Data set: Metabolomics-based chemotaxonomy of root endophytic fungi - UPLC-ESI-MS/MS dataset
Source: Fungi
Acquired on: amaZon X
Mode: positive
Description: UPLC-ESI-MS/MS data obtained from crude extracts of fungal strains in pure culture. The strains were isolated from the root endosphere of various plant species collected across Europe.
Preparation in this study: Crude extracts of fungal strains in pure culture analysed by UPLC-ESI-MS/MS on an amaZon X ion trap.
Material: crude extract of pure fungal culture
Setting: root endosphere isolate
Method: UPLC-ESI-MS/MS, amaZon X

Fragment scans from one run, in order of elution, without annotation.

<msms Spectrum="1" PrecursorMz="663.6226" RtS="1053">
<MZ>495.1011 496.1101 549.3652 551.1980 552.1587 552.3926 607.2920 608.2953 646.5700</MZ>
<height>405 172 53 956 254 53 999 199 45</height>
</msms>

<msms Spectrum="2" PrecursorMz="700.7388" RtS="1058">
<MZ>282.1277 646.5916 647.5523 664.6052 665.6763 680.6902 681.7624 682.6336 683.5714</MZ>
<height>58 43 41 167 55 54 38 999 341</height>
</msms>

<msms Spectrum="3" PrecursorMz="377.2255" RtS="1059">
<MZ>155.1013 169.0055 171.1363 198.9662 226.1879 226.8343 235.0218 248.9969 251.0315 252.0052 265.0028 269.0643 282.9594 283.1524 292.9960 294.0715 297.1196 308.0533</MZ>
<height>169 197 166 206 98 177 120 97 999 146 139 160 199 112 535 101 100 155</height>
</msms>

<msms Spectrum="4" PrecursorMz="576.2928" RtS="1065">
<MZ>277.0843 367.0841 370.0530 392.9907 431.9594 490.5529 500.2097 501.3966 505.1781 509.9018 515.4286 516.6783 527.9901 539.2404 553.7117 556.2404 556.9598 567.0400</MZ>
<height>559 420 662 742 523 564 458 372 334 441 372 999 310 656 410 344 370 988</height>
</msms>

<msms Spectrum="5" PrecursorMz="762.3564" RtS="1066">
<MZ>351.1467 504.2488 575.4108 576.4752 577.4428 578.5335 644.9602 662.8935 663.3674 680.2716 682.3682 685.4597 686.3657 714.3627 736.1838 740.7409 741.9196 743.5252</MZ>
<height>40 39 999 239 908 296 70 43 118 54 54 41 41 48 46 40 60 40</height>
</msms>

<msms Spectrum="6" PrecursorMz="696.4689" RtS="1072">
<MZ>239.9803 308.9592 309.9576 335.9772 336.9926 338.0503 339.1110 410.0016 429.2095 430.0116 432.7853 458.0018 458.9910 599.5003 648.2595 659.4284 670.8655 679.2330</MZ>
<height>271 114 432 375 157 352 160 580 135 999 165 547 186 167 263 144 122 162</height>
</msms>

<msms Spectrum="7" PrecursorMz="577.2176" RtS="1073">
<MZ>204.8342 265.2405 320.9920 407.1467 461.1467 473.9595 476.6779 478.8898 492.4919 507.5220 531.8972 532.1204 555.9293 559.2427 559.7421 564.6466 566.8033 575.2161</MZ>
<height>605 481 692 565 665 423 741 931 999 755 393 622 408 483 460 600 388 953</height>
</msms>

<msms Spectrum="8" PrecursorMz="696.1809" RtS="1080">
<MZ>253.9350 309.9413 335.8419 339.0092 402.9293 410.9684 430.0028 430.9492 432.0833 432.3080 439.2515 483.1786 553.1497 563.3967 624.9280 632.0882 669.5425 671.3344</MZ>
<height>999 890 637 733 460 432 993 849 706 690 412 575 417 420 467 501 600 422</height>
</msms>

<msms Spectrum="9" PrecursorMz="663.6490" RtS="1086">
<MZ>335.9300 450.0770 495.1310 496.1284 551.2364 552.1993 552.5228 607.3192 608.3641 647.3394 648.4443</MZ>
<height>40 35 364 193 999 320 36 811 311 63 45</height>
</msms>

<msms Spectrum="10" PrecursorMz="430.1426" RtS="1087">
<MZ>309.9544 311.0400 327.2406 345.2209 365.9965 381.3656 383.9331 384.9817 387.9790 401.9639 403.0783 403.3949 404.9742 405.9612 406.4455 406.8899 407.6865 413.1117</MZ>
<height>999 221 112 85 116 115 218 116 89 123 99 133 99 120 82 78 94 105</height>
</msms>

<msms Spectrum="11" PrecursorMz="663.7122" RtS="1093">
<MZ>331.8658 495.1254 496.0758 549.1710 551.2003 552.2562 569.8679 590.2872 607.2764 608.2904 608.4978 647.4111</MZ>
<height>39 387 240 91 776 350 31 46 999 221 52 162</height>
</msms>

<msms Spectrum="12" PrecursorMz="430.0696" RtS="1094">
<MZ>239.9867 267.9729 307.9905 310.0033 310.9585 316.8902 384.0095 385.0294 386.0219 402.0444 402.3383 403.0190 404.4057 404.8616 405.0137 405.6808 407.4947 409.1561</MZ>
<height>155 122 81 999 78 93 303 83 91 272 154 215 74 316 86 87 170 121</height>
</msms>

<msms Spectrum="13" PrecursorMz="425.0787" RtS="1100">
<MZ>227.0475 281.0218 282.9687 308.0412 309.9601 310.9535 384.9974 401.9863 402.4162 402.6819 403.3162 404.4297 405.1478 407.0865 407.9539 415.7102 417.0844 420.0323</MZ>
<height>78 90 62 63 999 209 123 337 54 203 85 57 100 56 104 173 57 135</height>
</msms>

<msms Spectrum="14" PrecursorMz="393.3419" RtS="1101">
<MZ>159.0216 161.0844 170.9906 196.9595 211.0844 235.0443 250.9703 264.8968 267.0143 268.0550 268.9862 270.0843 279.0535 303.1469 311.9279 314.0101 323.1779 373.1473</MZ>
<height>100 115 149 109 101 103 291 175 185 999 485 213 110 107 121 105 189 121</height>
</msms>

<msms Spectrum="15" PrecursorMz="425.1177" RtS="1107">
<MZ>211.9836 231.0219 309.9980 310.9656 338.0023 338.9851 340.8370 343.0843 384.0197 396.9594 401.8942 402.3186 403.1527 404.0290 406.7095 408.1631 422.3654 423.2094</MZ>
<height>224 160 999 237 200 275 244 175 389 250 312 479 146 158 164 169 131 164</height>
</msms>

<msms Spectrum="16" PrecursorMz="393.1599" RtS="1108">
<MZ>148.9546 184.9594 195.9590 221.0533 227.1149 229.1469 249.0676 251.0266 267.0326 268.0204 269.0344 278.7302 322.0527 335.1480 349.0526 375.1468 375.9914 389.8975</MZ>
<height>110 180 116 123 74 116 192 102 279 999 87 129 76 201 72 252 152 112</height>
</msms>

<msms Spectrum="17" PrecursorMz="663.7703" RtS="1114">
<MZ>331.9721 333.9545 336.0290 449.0148 490.5930 495.1128 496.1530 551.2144 552.1699 607.2864 608.2656 646.5538 647.3281 648.4786</MZ>
<height>31 32 35 46 38 220 215 999 301 857 267 38 123 41</height>
</msms>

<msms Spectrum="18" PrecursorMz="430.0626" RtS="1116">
<MZ>204.9905 239.9659 291.8730 307.8816 310.0201 311.0511 353.3345 384.0549 385.0851 400.0225 401.9683 402.3330 403.2016 403.6780 403.8318 404.8853 405.4207 410.1270</MZ>
<height>120 105 123 133 999 173 104 120 174 104 250 114 196 123 123 118 105 231</height>
</msms>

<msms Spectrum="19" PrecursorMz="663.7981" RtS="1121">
<MZ>334.0214 495.1776 496.1273 551.2178 552.1965 607.3019 607.8859 608.3007 608.4858 615.7719 647.2759 647.4587 648.3844</MZ>
<height>41 291 154 908 323 999 51 257 35 36 64 41 53</height>
</msms>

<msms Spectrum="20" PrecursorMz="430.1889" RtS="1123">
<MZ>309.9771 310.9572 313.0850 329.3360 383.8609 387.0221 401.9457 402.8011 403.1042 403.4845 404.0637 404.8060 406.9898 408.0844 412.1584 416.4600 423.7637 428.4795</MZ>
<height>999 305 229 299 299 250 181 365 199 216 225 230 215 241 216 213 188 187</height>
</msms>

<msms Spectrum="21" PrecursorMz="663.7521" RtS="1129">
<MZ>495.0953 496.1339 551.1879 551.7016 552.1973 552.6082 607.3100 608.2982 616.0817 647.3409</MZ>
<height>161 215 833 45 272 35 999 243 71 92</height>
</msms>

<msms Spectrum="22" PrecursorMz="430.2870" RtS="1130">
<MZ>211.9808 309.9903 310.7983 310.9969 313.1226 365.8773 385.1266 385.8349 401.4589 401.9766 403.2692 404.2319 404.8289 405.4381 405.8566 409.9929 424.4918 424.8694</MZ>
<height>187 999 101 145 159 102 114 124 91 134 351 90 159 155 127 105 116 97</height>
</msms>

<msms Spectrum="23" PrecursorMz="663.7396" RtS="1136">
<MZ>238.1034 334.0239 449.1796 495.1341 496.0485 551.2095 552.2344 553.0686 607.3473 608.3147 647.4374</MZ>
<height>48 60 35 240 76 999 336 46 815 270 36</height>
</msms>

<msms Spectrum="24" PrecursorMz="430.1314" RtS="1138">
<MZ>253.9442 309.9396 310.9631 311.1104 313.0778 314.2405 331.8968 337.9597 338.3685 384.0127 384.9758 400.1798 401.0783 401.9009 404.0780 405.3375 410.2716 413.0280</MZ>
<height>326 999 188 136 250 147 101 143 166 113 214 103 97 280 214 102 99 188</height>
</msms>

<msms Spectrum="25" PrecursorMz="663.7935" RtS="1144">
<MZ>495.1011 495.9971 496.2042 551.2140 552.1888 586.9911 607.3304 607.9526 608.3776 609.7098</MZ>
<height>296 129 128 868 359 69 999 43 314 45</height>
</msms>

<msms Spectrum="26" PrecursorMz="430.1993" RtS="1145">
<MZ>158.0214 229.1153 271.1780 286.1464 309.3313 343.9946 364.4277 385.0213 401.7095 402.2715 405.9085 409.7406 409.9953 412.0270 412.1772 412.6776 412.9963 422.7407</MZ>
<height>151 399 412 200 346 254 139 191 203 181 999 189 413 368 151 210 224 318</height>
</msms>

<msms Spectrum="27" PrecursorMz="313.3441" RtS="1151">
<MZ>109.0705 123.0221 130.9268 135.0216 151.1320 154.0523 173.1158 195.0526 201.0845 237.1156 239.1634 257.1143 258.0538 295.7377 296.1790 298.0056</MZ>
<height>552 206 74 288 699 68 340 187 227 641 999 110 99 163 204 428</height>
</msms>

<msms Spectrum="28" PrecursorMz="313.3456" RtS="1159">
<MZ>109.0841 109.8865 122.8973 123.1388 124.1469 125.1453 183.9281 239.2402 255.2715 257.1249 295.0573 295.2084</MZ>
<height>340 380 266 610 311 122 528 243 375 999 223 71</height>
</msms>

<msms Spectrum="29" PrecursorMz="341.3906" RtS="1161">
<MZ>109.0292 111.0404 123.0060 137.0634 167.0796 179.0849 193.0518 194.1784 201.1154 247.2529 285.1174 329.3664</MZ>
<height>467 248 300 306 36 539 96 340 184 214 999 293</height>
</msms>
